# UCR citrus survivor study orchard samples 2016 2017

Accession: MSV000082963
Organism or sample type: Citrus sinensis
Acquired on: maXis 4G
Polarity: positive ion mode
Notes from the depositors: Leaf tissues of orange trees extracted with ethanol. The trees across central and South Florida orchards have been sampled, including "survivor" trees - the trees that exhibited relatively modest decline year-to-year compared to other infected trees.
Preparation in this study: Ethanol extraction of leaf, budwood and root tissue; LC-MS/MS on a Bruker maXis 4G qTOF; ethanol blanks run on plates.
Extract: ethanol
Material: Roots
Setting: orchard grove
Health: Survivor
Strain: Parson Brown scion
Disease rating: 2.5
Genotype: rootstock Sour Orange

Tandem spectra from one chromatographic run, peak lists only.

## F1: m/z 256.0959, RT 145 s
• m/z: 81.0676 | relInt: 22
• m/z: 105.0335 | relInt: 100
• m/z: 158.9940 | relInt: 35
• m/z: 177.0087 | relInt: 44
• m/z: 217.0438 | relInt: 21
• m/z: 237.0294 | relInt: 25
• m/z: 237.1082 | relInt: 39
• m/z: 244.7704 | relInt: 23
• m/z: 246.0741 | relInt: 20
• m/z: 256.0943 | relInt: 43

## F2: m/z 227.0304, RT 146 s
• m/z: 129.0729 | relInt: 5
• m/z: 161.0924 | relInt: 5
• m/z: 163.0506 | relInt: 5
• m/z: 171.0932 | relInt: 4
• m/z: 175.0308 | relInt: 4
• m/z: 184.9625 | relInt: 12
• m/z: 187.0392 | relInt: 7
• m/z: 204.1396 | relInt: 4
• m/z: 205.0465 | relInt: 6
• m/z: 227.0320 | relInt: 100

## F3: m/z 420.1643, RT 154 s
• m/z: 105.0319 | relInt: 54
• m/z: 118.0631 | relInt: 5
• m/z: 119.0493 | relInt: 5
• m/z: 188.0689 | relInt: 6
• m/z: 207.0699 | relInt: 4
• m/z: 222.0927 | relInt: 5
• m/z: 240.0998 | relInt: 100
• m/z: 241.1028 | relInt: 15
• m/z: 242.1183 | relInt: 14
• m/z: 260.1230 | relInt: 5

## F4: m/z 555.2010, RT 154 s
• m/z: 207.0640 | relInt: 13
• m/z: 213.0905 | relInt: 67
• m/z: 214.0948 | relInt: 10
• m/z: 245.0793 | relInt: 21
• m/z: 272.1298 | relInt: 54
• m/z: 273.1331 | relInt: 14
• m/z: 393.1455 | relInt: 49
• m/z: 394.1453 | relInt: 11
• m/z: 552.1608 | relInt: 12
• m/z: 555.1979 | relInt: 100

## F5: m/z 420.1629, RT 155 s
• m/z: 105.0319 | relInt: 99
• m/z: 106.0387 | relInt: 16
• m/z: 147.0459 | relInt: 9
• m/z: 149.0284 | relInt: 9
• m/z: 153.1250 | relInt: 9
• m/z: 225.1346 | relInt: 10
• m/z: 239.2059 | relInt: 8
• m/z: 240.0997 | relInt: 100
• m/z: 241.1052 | relInt: 16
• m/z: 359.1121 | relInt: 11

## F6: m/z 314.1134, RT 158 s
• m/z: 147.0451 | relInt: 100
• m/z: 149.0569 | relInt: 28
• m/z: 168.0920 | relInt: 23
• m/z: 186.0796 | relInt: 19
• m/z: 188.0926 | relInt: 20
• m/z: 192.0885 | relInt: 19
• m/z: 209.0846 | relInt: 20
• m/z: 277.1022 | relInt: 27
• m/z: 282.0906 | relInt: 20
• m/z: 296.1242 | relInt: 53

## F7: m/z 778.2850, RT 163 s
• m/z: 121.0614 | relInt: 5
• m/z: 145.0593 | relInt: 8
• m/z: 179.0450 | relInt: 11
• m/z: 207.0609 | relInt: 6
• m/z: 237.0502 | relInt: 5
• m/z: 274.1008 | relInt: 5
• m/z: 413.1957 | relInt: 5
• m/z: 546.2129 | relInt: 7
• m/z: 649.2440 | relInt: 12
• m/z: 778.2853 | relInt: 100

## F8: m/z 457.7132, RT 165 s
• m/z: 130.0630 | relInt: 59
• m/z: 147.0421 | relInt: 42
• m/z: 159.0871 | relInt: 36
• m/z: 203.0690 | relInt: 25
• m/z: 226.1172 | relInt: 67
• m/z: 266.1197 | relInt: 24
• m/z: 379.6662 | relInt: 28
• m/z: 408.1760 | relInt: 100
• m/z: 408.6776 | relInt: 39
• m/z: 443.7149 | relInt: 35

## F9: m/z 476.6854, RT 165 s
• m/z: 130.0635 | relInt: 21
• m/z: 147.0435 | relInt: 8
• m/z: 409.1748 | relInt: 6
• m/z: 430.6867 | relInt: 5
• m/z: 436.1736 | relInt: 10
• m/z: 444.6879 | relInt: 72
• m/z: 445.1910 | relInt: 39
• m/z: 445.6731 | relInt: 6
• m/z: 446.1836 | relInt: 6
• m/z: 476.6855 | relInt: 100

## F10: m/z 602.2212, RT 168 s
• m/z: 190.0868 | relInt: 14
• m/z: 207.0650 | relInt: 19
• m/z: 234.1103 | relInt: 100
• m/z: 235.1133 | relInt: 20
• m/z: 273.0585 | relInt: 9
• m/z: 396.1573 | relInt: 17
• m/z: 599.1536 | relInt: 13
• m/z: 599.2473 | relInt: 11
• m/z: 600.1613 | relInt: 15
• m/z: 602.2250 | relInt: 100

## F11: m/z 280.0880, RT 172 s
• m/z: 85.0245 | relInt: 10
• m/z: 192.0495 | relInt: 6
• m/z: 207.0539 | relInt: 6
• m/z: 219.0200 | relInt: 10
• m/z: 237.0277 | relInt: 12
• m/z: 255.0334 | relInt: 8
• m/z: 270.0231 | relInt: 5
• m/z: 271.0814 | relInt: 13
• m/z: 272.0561 | relInt: 12
• m/z: 280.0867 | relInt: 100

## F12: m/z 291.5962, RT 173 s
• m/z: 85.0271 | relInt: 6
• m/z: 129.0539 | relInt: 8
• m/z: 219.0140 | relInt: 4
• m/z: 229.0846 | relInt: 4
• m/z: 237.0278 | relInt: 10
• m/z: 280.0868 | relInt: 100
• m/z: 281.0815 | relInt: 5
• m/z: 287.0810 | relInt: 6

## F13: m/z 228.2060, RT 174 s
• m/z: 95.0822 | relInt: 14
• m/z: 145.1036 | relInt: 11
• m/z: 156.1390 | relInt: 26
• m/z: 175.0373 | relInt: 27
• m/z: 183.1140 | relInt: 11
• m/z: 183.1480 | relInt: 100
• m/z: 184.1267 | relInt: 11
• m/z: 186.0740 | relInt: 12
• m/z: 198.9621 | relInt: 14
• m/z: 228.2079 | relInt: 73

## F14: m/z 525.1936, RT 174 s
• m/z: 147.0456 | relInt: 5
• m/z: 175.0397 | relInt: 5
• m/z: 207.0628 | relInt: 18
• m/z: 245.0800 | relInt: 12
• m/z: 289.0532 | relInt: 4
• m/z: 305.0800 | relInt: 7
• m/z: 325.1048 | relInt: 4
• m/z: 331.1078 | relInt: 7
• m/z: 379.0622 | relInt: 5
• m/z: 525.1956 | relInt: 100

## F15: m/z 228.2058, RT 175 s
• m/z: 145.0648 | relInt: 7
• m/z: 156.1400 | relInt: 22
• m/z: 159.0391 | relInt: 6
• m/z: 167.0715 | relInt: 8
• m/z: 175.0396 | relInt: 13
• m/z: 183.1499 | relInt: 100
• m/z: 184.1478 | relInt: 12
• m/z: 185.0961 | relInt: 7
• m/z: 193.1191 | relInt: 8
• m/z: 228.2046 | relInt: 22

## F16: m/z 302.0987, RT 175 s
• m/z: 159.0629 | relInt: 3
• m/z: 169.0535 | relInt: 4
• m/z: 201.0450 | relInt: 3
• m/z: 219.0568 | relInt: 3
• m/z: 228.0652 | relInt: 6
• m/z: 244.0568 | relInt: 3
• m/z: 257.0363 | relInt: 4
• m/z: 285.0610 | relInt: 5
• m/z: 300.0858 | relInt: 39
• m/z: 302.0988 | relInt: 100

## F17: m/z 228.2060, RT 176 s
• m/z: 131.0459 | relInt: 37
• m/z: 158.9957 | relInt: 22
• m/z: 175.0372 | relInt: 25
• m/z: 176.0416 | relInt: 28
• m/z: 183.1498 | relInt: 100
• m/z: 187.0379 | relInt: 21
• m/z: 189.0605 | relInt: 21
• m/z: 211.0740 | relInt: 18
• m/z: 213.0553 | relInt: 26
• m/z: 228.2065 | relInt: 48

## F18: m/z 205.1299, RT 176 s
• m/z: 83.0823 | relInt: 4
• m/z: 119.0511 | relInt: 9
• m/z: 119.1434 | relInt: 6
• m/z: 135.8244 | relInt: 4
• m/z: 167.9915 | relInt: 5
• m/z: 174.9786 | relInt: 4
• m/z: 175.0415 | relInt: 11
• m/z: 177.0815 | relInt: 5
• m/z: 178.1150 | relInt: 5
• m/z: 205.1315 | relInt: 100

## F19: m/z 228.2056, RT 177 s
• m/z: 95.0878 | relInt: 21
• m/z: 119.0147 | relInt: 19
• m/z: 120.0705 | relInt: 19
• m/z: 144.9899 | relInt: 21
• m/z: 159.0449 | relInt: 38
• m/z: 175.0403 | relInt: 77
• m/z: 201.0624 | relInt: 18
• m/z: 216.0841 | relInt: 100
• m/z: 225.0828 | relInt: 32
• m/z: 228.2073 | relInt: 22

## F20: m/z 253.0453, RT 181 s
• m/z: 99.0402 | relInt: 47
• m/z: 121.1068 | relInt: 58
• m/z: 135.0437 | relInt: 45
• m/z: 158.9983 | relInt: 66
• m/z: 159.1162 | relInt: 100
• m/z: 167.1007 | relInt: 45
• m/z: 181.1014 | relInt: 51
• m/z: 216.1466 | relInt: 43
• m/z: 234.9405 | relInt: 68
• m/z: 251.1226 | relInt: 66

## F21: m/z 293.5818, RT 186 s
• m/z: 105.0325 | relInt: 100
• m/z: 133.0495 | relInt: 21
• m/z: 157.0182 | relInt: 34
• m/z: 158.9930 | relInt: 21
• m/z: 177.0074 | relInt: 19
• m/z: 188.9965 | relInt: 16
• m/z: 189.0500 | relInt: 39
• m/z: 217.0210 | relInt: 23
• m/z: 224.1065 | relInt: 61
• m/z: 261.0287 | relInt: 45

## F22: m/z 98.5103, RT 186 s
• m/z: 77.0005 | relInt: 27
• m/z: 77.9893 | relInt: 15
• m/z: 87.0038 | relInt: 100
• m/z: 95.0157 | relInt: 23
• m/z: 96.0058 | relInt: 92

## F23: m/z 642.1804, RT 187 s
• m/z: 175.0383 | relInt: 36
• m/z: 203.1792 | relInt: 21
• m/z: 205.0464 | relInt: 100
• m/z: 207.0628 | relInt: 81
• m/z: 233.0779 | relInt: 91
• m/z: 234.0777 | relInt: 19
• m/z: 249.0376 | relInt: 18
• m/z: 639.2281 | relInt: 70
• m/z: 640.2310 | relInt: 20
• m/z: 642.1763 | relInt: 68

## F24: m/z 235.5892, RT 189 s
• m/z: 125.0143 | relInt: 14
• m/z: 126.0238 | relInt: 26
• m/z: 128.0053 | relInt: 14
• m/z: 168.0544 | relInt: 14
• m/z: 175.0419 | relInt: 12
• m/z: 185.0954 | relInt: 100
• m/z: 186.1005 | relInt: 13
• m/z: 206.0573 | relInt: 14
• m/z: 211.0736 | relInt: 91
• m/z: 229.0824 | relInt: 37

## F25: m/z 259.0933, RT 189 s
• m/z: 183.0795 | relInt: 9
• m/z: 185.0992 | relInt: 14
• m/z: 189.0550 | relInt: 9
• m/z: 205.0432 | relInt: 8
• m/z: 211.0708 | relInt: 8
• m/z: 217.0510 | relInt: 13
• m/z: 229.0522 | relInt: 17
• m/z: 230.0858 | relInt: 8
• m/z: 252.9470 | relInt: 13
• m/z: 259.0948 | relInt: 100

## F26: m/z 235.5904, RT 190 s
• m/z: 95.0883 | relInt: 26
• m/z: 140.0467 | relInt: 29
• m/z: 155.0843 | relInt: 27
• m/z: 170.0738 | relInt: 62
• m/z: 183.0782 | relInt: 93
• m/z: 185.0990 | relInt: 88
• m/z: 186.1054 | relInt: 36
• m/z: 211.0734 | relInt: 100
• m/z: 227.0682 | relInt: 53
• m/z: 231.0854 | relInt: 24

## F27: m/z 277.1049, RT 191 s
• m/z: 149.0581 | relInt: 4
• m/z: 160.0482 | relInt: 7
• m/z: 189.0550 | relInt: 5
• m/z: 191.0319 | relInt: 29
• m/z: 205.0478 | relInt: 43
• m/z: 206.0522 | relInt: 16
• m/z: 255.7628 | relInt: 5
• m/z: 269.2120 | relInt: 4
• m/z: 275.1443 | relInt: 4
• m/z: 277.1074 | relInt: 100

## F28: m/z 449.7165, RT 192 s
• m/z: 104.0520 | relInt: 9
• m/z: 105.0330 | relInt: 13
• m/z: 130.0631 | relInt: 9
• m/z: 159.0891 | relInt: 17
• m/z: 226.1152 | relInt: 17
• m/z: 240.1020 | relInt: 26
• m/z: 273.0615 | relInt: 59
• m/z: 288.0853 | relInt: 100
• m/z: 289.0865 | relInt: 15
• m/z: 400.1828 | relInt: 11

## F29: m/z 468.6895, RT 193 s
• m/z: 130.0629 | relInt: 12
• m/z: 232.1031 | relInt: 4
• m/z: 289.0547 | relInt: 8
• m/z: 304.0809 | relInt: 14
• m/z: 342.1316 | relInt: 4
• m/z: 454.6948 | relInt: 5
• m/z: 460.1767 | relInt: 15
• m/z: 461.6978 | relInt: 4
• m/z: 466.1341 | relInt: 6
• m/z: 468.6902 | relInt: 100

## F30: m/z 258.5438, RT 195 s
• m/z: 105.0308 | relInt: 100
• m/z: 179.0072 | relInt: 32
• m/z: 193.0170 | relInt: 21
• m/z: 197.0083 | relInt: 30
• m/z: 201.0539 | relInt: 20
• m/z: 205.0485 | relInt: 50
• m/z: 213.0578 | relInt: 22
• m/z: 217.0556 | relInt: 32
• m/z: 227.0708 | relInt: 22
• m/z: 229.0487 | relInt: 57
